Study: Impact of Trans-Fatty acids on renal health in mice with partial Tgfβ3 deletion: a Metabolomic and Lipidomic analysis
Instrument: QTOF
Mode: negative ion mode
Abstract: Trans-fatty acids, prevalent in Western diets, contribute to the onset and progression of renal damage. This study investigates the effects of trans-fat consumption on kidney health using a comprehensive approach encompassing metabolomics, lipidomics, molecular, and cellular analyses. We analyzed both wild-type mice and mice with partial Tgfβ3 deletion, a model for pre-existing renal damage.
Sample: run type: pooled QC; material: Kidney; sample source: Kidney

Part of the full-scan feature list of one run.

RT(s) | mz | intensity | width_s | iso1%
979 | 912.563 | 3.1e3 | 27 | -
979 | 782.426 | 2.8e3 | 16 | 47
979 | 764.367 | 1.5e3 | 20 | -
979 | 777.473 | 9.5e2 | 10 | -
979 | 725.480 | 9.1e2 | 10 | -
980 | 1152.762 | 2.7e3 | 12 | 62
981 | 826.640 | 2.0e3 | 14 | -
981 | 253.919 | 1.4e3 | 205 | -
981 | 842.669 | 1.3e3 | 21 | -
981 | 957.966 | 8.9e2 | 97 | -
982 | 904.571 | 1.3e3 | 29 | -
982 | 447.064 | 9.4e2 | 10 | -
983 | 905.500 | 1.3e3 | 17 | -
983 | 1032.718 | 1.1e3 | 11 | -
984 | 939.598 | 1.0e3 | 20 | -
984 | 1046.492 | 9.5e2 | 23 | -
985 | 871.610 | 2.6e3 | 27 | 51
985 | 978.505 | 2.4e3 | 16 | 65
985 | 1042.670 | 1.9e3 | 17 | -
985 | 927.574 | 1.1e3 | 43 | -
985 | 1036.471 | 1.1e3 | 55 | -
985 | 1040.480 | 9.2e2 | 12 | -
986 | 920.472 | 2.4e3 | 14 | 43
986 | 919.468 | 2.1e3 | 17 | -
986 | 904.506 | 1.7e3 | 19 | -
986 | 910.452 | 1.5e3 | 62 | -
986 | 928.524 | 1.2e3 | 27 | -
986 | 888.673 | 1.2e3 | 10 | -
986 | 872.515 | 1.1e3 | 8 | -
986 | 194.989 | 9.6e2 | 21 | -
987 | 860.541 | 3.2e3 | 17 | 68
987 | 962.469 | 1.3e3 | 59 | -
987 | 972.493 | 1.2e3 | 22 | -
987 | 924.496 | 1.1e3 | 57 | -
987 | 130.944 | 9.3e2 | 15 | -
988 | 874.577 | 3.0e3 | 37 | 51
988 | 988.462 | 1.4e3 | 20 | -
988 | 987.461 | 1.3e3 | 15 | -
988 | 1043.672 | 1.2e3 | 17 | -
988 | 147.965 | 1.0e3 | 43 | -
989 | 926.572 | 1.9e3 | 45 | -
989 | 872.566 | 1.8e3 | 25 | -
989 | 797.534 | 1.6e3 | 48 | -
989 | 117.930 | 1.1e3 | 6 | -
989 | 144.897 | 9.0e2 | 28 | -
990 | 730.573 | 1.5e3 | 44 | 61
991 | 1002.707 | 1.1e3 | 11 | -
992 | 662.572 | 2.3e3 | 13 | 44
992 | 942.561 | 1.4e3 | 34 | -
992 | 992.576 | 8.9e2 | 35 | -
993 | 846.666 | 3.7e3 | 13 | 54
993 | 862.530 | 1.3e3 | 6 | -
993 | 762.543 | 1.2e3 | 31 | -
993 | 848.542 | 1.1e3 | 10 | -
993 | 876.498 | 1.1e3 | 51 | -
993 | 1178.780 | 1.0e3 | 11 | -
994 | 871.570 | 1.8e3 | 11 | -
994 | 890.594 | 1.7e3 | 21 | 48
994 | 842.947 | 1.1e3 | 54 | -
994 | 248.967 | 1.0e3 | 41 | -
994 | 299.935 | 9.9e2 | 17 | -
994 | 695.546 | 9.0e2 | 20 | -
995 | 924.588 | 2.7e3 | 81 | 51
995 | 896.475 | 2.6e3 | 19 | -
995 | 964.464 | 1.6e3 | 20 | 51
995 | 948.494 | 1.5e3 | 18 | -
995 | 955.524 | 1.5e3 | 18 | -
996 | 852.656 | 1.9e3 | 15 | -
996 | 737.556 | 1.5e3 | 24 | 66
996 | 159.894 | 1.0e3 | 38 | -
997 | 954.507 | 2.7e3 | 20 | -
997 | 880.511 | 1.9e3 | 20 | 66
997 | 932.516 | 1.1e3 | 19 | -
997 | 459.002 | 9.5e2 | 13 | -
998 | 895.472 | 2.5e3 | 21 | -
998 | 897.477 | 1.3e3 | 20 | 91
998 | 814.542 | 9.8e2 | 33 | -
1000 | 990.709 | 2.5e3 | 14 | 54
1000 | 1022.494 | 1.1e3 | 21 | -
1001 | 978.518 | 9.7e2 | 12 | -
1002 | 908.596 | 1.2e3 | 97 | -
1002 | 974.934 | 9.6e2 | 212 | -
1002 | 156.894 | 9.1e2 | 38 | -
1003 | 827.561 | 8.8e2 | 16 | -
1004 | 728.554 | 3.4e3 | 31 | 35
1004 | 266.151 | 1.2e3 | 312 | -
1004 | 963.466 | 1.2e3 | 48 | -
1005 | 841.615 | 3.5e3 | 60 | -
1005 | 748.398 | 1.3e3 | 16 | -
1005 | 729.473 | 1.2e3 | 18 | -
1006 | 844.648 | 3.3e3 | 12 | 58
1006 | 943.202 | 1.2e3 | 135 | -
1006 | 941.203 | 1.1e3 | 114 | -
1006 | 132.868 | 1.1e3 | 22 | -
1006 | 592.964 | 9.0e2 | 20 | -
1007 | 798.645 | 1.8e3 | 13 | 50
1007 | 996.946 | 9.1e2 | 18 | -
1008 | 872.682 | 1.5e3 | 14 | 77
1008 | 689.591 | 1.3e3 | 19 | -
1008 | 765.514 | 1.2e3 | 24 | -
1009 | 753.490 | 3.3e3 | 20 | 49
1009 | 788.385 | 2.5e3 | 22 | 46
1009 | 299.029 | 1.7e3 | 92 | -
1009 | 874.941 | 8.9e2 | 44 | -
1010 | 1032.719 | 3.7e3 | 13 | 67
1010 | 808.441 | 3.3e3 | 20 | 58
1010 | 913.579 | 2.2e3 | 54 | 58
1010 | 426.968 | 2.1e3 | 131 | -
1010 | 794.463 | 1.8e3 | 18 | 57
1010 | 871.571 | 1.1e3 | 16 | -
1010 | 871.613 | 1.1e3 | 16 | -
1010 | 1014.573 | 9.3e2 | 21 | -
1010 | 751.494 | 9.2e2 | 14 | -
1011 | 986.714 | 1.4e3 | 10 | -
1011 | 754.561 | 1.2e3 | 51 | -
1011 | 845.550 | 9.7e2 | 45 | -
1011 | 144.897 | 9.0e2 | 7 | -
1012 | 688.588 | 2.8e3 | 18 | -
1013 | 876.677 | 2.3e3 | 13 | 57
1013 | 800.557 | 1.6e3 | 29 | 56
1013 | 785.437 | 9.3e2 | 13 | -
1013 | 176.951 | 9.2e2 | 17 | -
1014 | 868.607 | 1.3e3 | 27 | 75
1014 | 832.443 | 1.1e3 | 18 | -
1014 | 777.487 | 1.1e3 | 15 | -
1014 | 722.509 | 1.0e3 | 12 | -
1014 | 1016.577 | 9.4e2 | 15 | -
1015 | 790.383 | 1.6e3 | 25 | -
1015 | 159.982 | 1.1e3 | 34 | -
1015 | 803.489 | 1.0e3 | 15 | 81
1015 | 926.948 | 9.4e2 | 58 | -
1016 | 844.604 | 1.3e3 | 16 | -
1016 | 737.492 | 1.2e3 | 14 | 66
1016 | 822.413 | 1.2e3 | 20 | -
1016 | 163.924 | 1.1e3 | 215 | -
1016 | 942.204 | 1.1e3 | 94 | -
1016 | 68.996 | 1.0e3 | 34 | -
1016 | 121.029 | 9.3e2 | 49 | -
1017 | 1036.159 | 3.5e3 | 121 | -
1017 | 930.564 | 1.1e3 | 16 | -
1017 | 338.874 | 9.6e2 | 11 | -
1018 | 1178.777 | 1.3e3 | 12 | 74
1018 | 1036.991 | 1.1e3 | 107 | -
1019 | 932.597 | 2.4e3 | 31 | -
1020 | 1055.147 | 1.6e3 | 108 | 53
1020 | 293.987 | 1.1e3 | 54 | -
1021 | 866.621 | 3.1e3 | 57 | -
1021 | 1037.160 | 3.0e3 | 122 | -
1021 | 835.617 | 2.4e3 | 39 | -
1021 | 754.076 | 1.3e3 | 124 | -
1022 | 1009.553 | 9.2e2 | 19 | 90
1023 | 606.039 | 1.6e3 | 96 | -
1024 | 968.579 | 2.4e3 | 41 | 67
1024 | 1026.132 | 1.8e3 | 111 | -
1024 | 933.601 | 1.3e3 | 43 | -
1024 | 1014.141 | 1.0e3 | 46 | -
1024 | 822.578 | 9.6e2 | 37 | -
1024 | 803.565 | 9.4e2 | 12 | -
1025 | 874.604 | 3.6e3 | 18 | 59
1025 | 199.900 | 1.3e3 | 252 | -
1025 | 1048.156 | 1.2e3 | 113 | -
1026 | 966.099 | 3.2e3 | 22 | -
1026 | 370.003 | 1.3e3 | 320 | -
1026 | 1036.565 | 1.2e3 | 56 | 64
1026 | 225.006 | 1.0e3 | 7 | -
1027 | 1043.120 | 3.6e3 | 59 | 72
1027 | 1038.158 | 2.9e3 | 116 | 58
1027 | 1022.182 | 2.5e3 | 117 | 88
1027 | 532.020 | 2.2e3 | 56 | 43
1027 | 1021.195 | 1.9e3 | 84 | -
1027 | 772.582 | 1.8e3 | 30 | -
1027 | 828.094 | 1.2e3 | 201 | -
1027 | 842.618 | 1.1e3 | 60 | -
1028 | 770.569 | 3.4e3 | 26 | 56
1028 | 955.454 | 9.3e2 | 22 | -
1029 | 702.544 | 2.7e3 | 16 | 56
1029 | 220.978 | 2.0e3 | 461 | -
1029 | 224.965 | 1.5e3 | 112 | -
1029 | 527.447 | 1.4e3 | 25 | -
1029 | 1030.112 | 1.2e3 | 81 | 76
1029 | 755.076 | 9.6e2 | 47 | -
1029 | 769.621 | 9.5e2 | 25 | -
1030 | 1198.803 | 1.8e3 | 11 | 68
1030 | 1012.142 | 9.5e2 | 20 | -
1031 | 1028.126 | 1.9e3 | 62 | -
1031 | 219.968 | 1.1e3 | 44 | -
1031 | 1049.157 | 1.0e3 | 87 | -
1032 | 965.617 | 1.7e3 | 28 | 65
1032 | 270.972 | 1.4e3 | 117 | -
1033 | 816.611 | 3.5e3 | 43 | -
1033 | 970.717 | 1.1e3 | 12 | -
1033 | 165.938 | 9.8e2 | 18 | -
1034 | 1084.711 | 2.3e3 | 13 | -
1034 | 1024.658 | 1.6e3 | 15 | 50
1034 | 930.587 | 1.1e3 | 19 | -
1034 | 896.642 | 1.1e3 | 11 | -
1034 | 1006.698 | 9.6e2 | 9 | -
1035 | 899.636 | 1.0e3 | 28 | -
1036 | 756.491 | 1.9e3 | 18 | -
1036 | 397.227 | 1.1e3 | 137 | -
1037 | 729.490 | 3.1e3 | 14 | 42
1037 | 1085.714 | 1.6e3 | 12 | -
1037 | 996.198 | 9.0e2 | 59 | -
1038 | 784.443 | 3.2e3 | 15 | 45
1038 | 764.385 | 3.1e3 | 16 | 46
1038 | 685.561 | 1.9e3 | 22 | 40
1038 | 760.434 | 1.7e3 | 12 | 47
1038 | 860.680 | 1.2e3 | 16 | -
1038 | 727.494 | 9.5e2 | 10 | -
1038 | 800.956 | 9.0e2 | 26 | -
1039 | 144.897 | 1.0e3 | 30 | -
1040 | 844.547 | 2.8e3 | 21 | 55
1040 | 770.464 | 1.6e3 | 17 | -
1040 | 741.511 | 1.2e3 | 16 | -
1040 | 912.537 | 1.1e3 | 19 | -
1040 | 704.557 | 1.0e3 | 16 | -
1041 | 307.855 | 1.1e3 | 10 | -
1041 | 917.656 | 9.6e2 | 19 | -
1041 | 310.964 | 9.2e2 | 102 | -
1042 | 1337.866 | 1.2e3 | 8 | -
1042 | 166.994 | 9.2e2 | 14 | -
1044 | 850.672 | 3.0e3 | 29 | 35
1044 | 1051.943 | 9.0e2 | 52 | -
1045 | 817.638 | 3.8e3 | 34 | -
1045 | 995.197 | 1.2e3 | 82 | -
1047 | 906.614 | 1.9e3 | 55 | -
1047 | 991.633 | 1.8e3 | 35 | -
1047 | 949.168 | 9.5e2 | 14 | -
1048 | 882.618 | 3.7e3 | 90 | 51
1048 | 1128.167 | 2.6e3 | 26 | -
1048 | 1106.119 | 1.2e3 | 24 | -
1048 | 1087.162 | 1.0e3 | 33 | -
1049 | 818.643 | 2.1e3 | 31 | -
1049 | 151.007 | 1.2e3 | 13 | -
1049 | 1032.095 | 9.7e2 | 50 | 80
1050 | 966.099 | 2.9e3 | 6 | -
1050 | 845.630 | 9.9e2 | 27 | -
1050 | 795.636 | 9.6e2 | 25 | -
1050 | 1059.619 | 9.0e2 | 16 | -
1050 | 750.959 | 8.9e2 | 27 | -
1051 | 847.652 | 2.0e3 | 33 | 58
1051 | 1119.137 | 1.4e3 | 22 | -
1051 | 907.621 | 1.3e3 | 28 | -
1051 | 1105.130 | 1.1e3 | 24 | -
1052 | 1027.129 | 1.6e3 | 111 | -
1052 | 533.021 | 1.0e3 | 21 | -
1053 | 858.664 | 3.6e3 | 13 | -
1053 | 732.576 | 2.5e3 | 11 | -
1053 | 355.029 | 1.8e3 | 60 | -
1053 | 447.976 | 1.3e3 | 51 | -
1053 | 1029.123 | 1.2e3 | 109 | -
1053 | 754.480 | 1.2e3 | 14 | -
1053 | 992.636 | 1.1e3 | 38 | -
1053 | 140.900 | 1.1e3 | 9 | -
1053 | 814.549 | 1.0e3 | 54 | -
1053 | 1107.115 | 9.1e2 | 13 | 77
1054 | 681.578 | 3.0e3 | 29 | -
1054 | 618.583 | 1.8e3 | 13 | 44
1054 | 1000.583 | 1.0e3 | 54 | -
1055 | 373.954 | 2.4e3 | 53 | -
1055 | 746.527 | 1.9e3 | 14 | -
1055 | 858.523 | 1.3e3 | 122 | -
1055 | 1089.159 | 9.9e2 | 21 | -
1055 | 339.988 | 9.8e2 | 20 | -
1056 | 753.476 | 2.8e3 | 11 | -
1056 | 375.951 | 1.2e3 | 50 | -
1056 | 733.579 | 1.2e3 | 11 | -
1056 | 820.593 | 9.3e2 | 23 | -
1057 | 264.965 | 2.3e3 | 378 | -
1057 | 144.897 | 9.7e2 | 17 | -
1058 | 844.686 | 3.6e3 | 12 | 51
1058 | 890.692 | 2.8e3 | 13 | 65
1058 | 859.526 | 9.2e2 | 18 | -
1059 | 796.550 | 1.8e3 | 16 | 53
1059 | 888.566 | 9.5e2 | 14 | -
1060 | 684.615 | 3.8e3 | 12 | 47
1060 | 960.605 | 2.5e3 | 16 | 56
1060 | 858.457 | 1.3e3 | 8 | 80
1060 | 459.003 | 1.1e3 | 58 | -
1060 | 1028.589 | 9.3e2 | 5 | -
1060 | 943.670 | 9.1e2 | 13 | -
1061 | 848.430 | 2.0e3 | 9 | 50
1061 | 838.401 | 1.3e3 | 7 | -
1062 | 328.956 | 1.1e3 | 50 | -
1062 | 829.504 | 1.1e3 | 9 | -
1062 | 840.400 | 1.1e3 | 4 | -
1062 | 1035.737 | 9.6e2 | 9 | -
1062 | 803.506 | 9.5e2 | 7 | -
1062 | 926.602 | 9.5e2 | 49 | -
1063 | 713.536 | 1.1e3 | 8 | -
1063 | 128.878 | 9.7e2 | 26 | -
1064 | 876.688 | 2.4e3 | 27 | 42
1064 | 730.570 | 1.8e3 | 23 | -
1064 | 844.479 | 9.8e2 | 7 | -
1066 | 790.401 | 3.2e3 | 18 | 46
1066 | 1180.792 | 2.3e3 | 11 | 60
1066 | 737.593 | 1.1e3 | 23 | -
1066 | 320.887 | 9.8e2 | 16 | -
1066 | 719.456 | 9.6e2 | 13 | -
1067 | 755.506 | 2.9e3 | 19 | -
1067 | 796.479 | 1.7e3 | 18 | -
1067 | 860.626 | 1.1e3 | 22 | -
1068 | 786.449 | 1.6e3 | 21 | 62
1068 | 244.983 | 9.5e2 | 17 | -
1069 | 642.960 | 9.8e2 | 41 | -
1070 | 758.591 | 2.6e3 | 13 | 44
1070 | 1050.939 | 1.5e3 | 210 | -
1070 | 743.455 | 1.3e3 | 17 | 73
1070 | 772.458 | 1.1e3 | 13 | -
1071 | 707.594 | 3.5e3 | 14 | 50
1071 | 820.479 | 3.4e3 | 13 | 56
1071 | 790.533 | 3.1e3 | 14 | 79
1071 | 1030.932 | 3.0e3 | 688 | -
1071 | 682.577 | 2.5e3 | 16 | 39
1071 | 753.506 | 1.5e3 | 18 | -
1071 | 1004.957 | 9.3e2 | 27 | -
1071 | 68.996 | 8.9e2 | 11 | -
1072 | 814.400 | 3.8e3 | 16 | 46
1072 | 772.540 | 2.7e3 | 13 | -
1072 | 160.989 | 1.5e3 | 189 | -
1072 | 644.598 | 1.4e3 | 17 | 50
1072 | 340.204 | 1.3e3 | 102 | -
1072 | 126.936 | 1.2e3 | 23 | -
1072 | 1017.221 | 9.0e2 | 69 | -
1073 | 689.535 | 2.5e3 | 12 | 44
1073 | 679.506 | 2.3e3 | 12 | 45
1073 | 777.509 | 1.3e3 | 10 | -
1073 | 756.507 | 1.2e3 | 21 | -
1073 | 225.007 | 1.1e3 | 47 | -
1073 | 796.559 | 9.3e2 | 10 | -
1073 | 194.923 | 9.0e2 | 12 | -
1074 | 92.024 | 1.3e3 | 24 | -
1074 | 298.048 | 1.3e3 | 31 | -
1074 | 144.992 | 1.0e3 | 46 | -
1074 | 592.964 | 9.6e2 | 66 | -
1074 | 946.948 | 9.3e2 | 36 | -
1075 | 166.042 | 1.3e3 | 142 | -
1075 | 922.658 | 1.2e3 | 10 | -
1075 | 797.484 | 9.8e2 | 13 | -
1075 | 595.967 | 9.7e2 | 13 | -
1075 | 874.942 | 9.2e2 | 19 | -
1075 | 888.941 | 9.1e2 | 9 | -
1076 | 397.227 | 1.1e3 | 191 | -
1077 | 1095.932 | 2.8e3 | 183 | -
1077 | 956.610 | 2.1e3 | 15 | -
1077 | 129.976 | 1.2e3 | 29 | -
1077 | 1074.928 | 1.2e3 | 823 | -
1077 | 147.965 | 1.1e3 | 92 | -
1078 | 710.630 | 3.1e3 | 14 | 51
1078 | 780.585 | 2.0e3 | 51 | 45
1078 | 167.038 | 9.9e2 | 33 | -
1079 | 867.630 | 1.6e3 | 34 | -
1079 | 117.930 | 9.6e2 | 36 | -
1080 | 148.900 | 8.9e2 | 5 | -
1081 | 842.671 | 1.4e3 | 9 | -
1082 | 755.578 | 1.0e3 | 28 | -
1082 | 164.896 | 9.1e2 | 17 | -
1083 | 792.610 | 3.9e3 | 43 | 55
1083 | 957.612 | 1.2e3 | 24 | 61
1083 | 250.145 | 9.2e2 | 17 | -
1084 | 802.571 | 3.1e3 | 21 | 50
1084 | 911.647 | 1.4e3 | 25 | 52
1084 | 151.007 | 9.2e2 | 22 | -
1085 | 327.184 | 1.0e3 | 387 | -
1086 | 1103.607 | 1.0e3 | 25 | -
1087 | 772.583 | 1.5e3 | 22 | -
1087 | 1086.725 | 1.1e3 | 11 | -
1087 | 878.617 | 1.0e3 | 15 | -
1088 | 1083.216 | 1.0e3 | 104 | -
1088 | 144.992 | 1.0e3 | 17 | -
1089 | 1035.620 | 2.4e3 | 26 | 50
1089 | 976.584 | 1.6e3 | 24 | 84
1089 | 338.874 | 1.1e3 | 30 | -
1089 | 446.905 | 9.7e2 | 36 | -
1089 | 814.552 | 8.9e2 | 18 | -
1090 | 878.512 | 1.1e3 | 136 | -
1091 | 876.623 | 3.3e3 | 17 | 56
1091 | 754.575 | 2.2e3 | 26 | -
1091 | 1103.143 | 2.1e3 | 104 | -
1091 | 1070.701 | 1.6e3 | 16 | 81
1091 | 1095.213 | 1.5e3 | 116 | -
1091 | 680.057 | 1.3e3 | 219 | -
1091 | 962.609 | 1.3e3 | 27 | 57
1091 | 884.625 | 1.2e3 | 84 | -
1092 | 1111.177 | 2.9e3 | 131 | -
1092 | 1086.162 | 1.4e3 | 110 | -
1092 | 110.978 | 1.2e3 | 44 | -
1092 | 1029.602 | 9.6e2 | 25 | -
1093 | 1100.149 | 2.6e3 | 116 | -
1093 | 771.638 | 2.0e3 | 25 | 63
1093 | 1113.173 | 1.7e3 | 133 | -
1093 | 863.684 | 1.7e3 | 32 | -
1093 | 821.629 | 1.3e3 | 27 | -
1093 | 961.616 | 1.2e3 | 26 | -
1093 | 1107.113 | 1.1e3 | 111 | -
1093 | 140.900 | 9.2e2 | 19 | -
1094 | 1098.195 | 2.1e3 | 97 | -
1094 | 1104.133 | 1.7e3 | 122 | -
1094 | 835.624 | 9.3e2 | 44 | -
1095 | 1027.130 | 1.1e3 | 84 | -
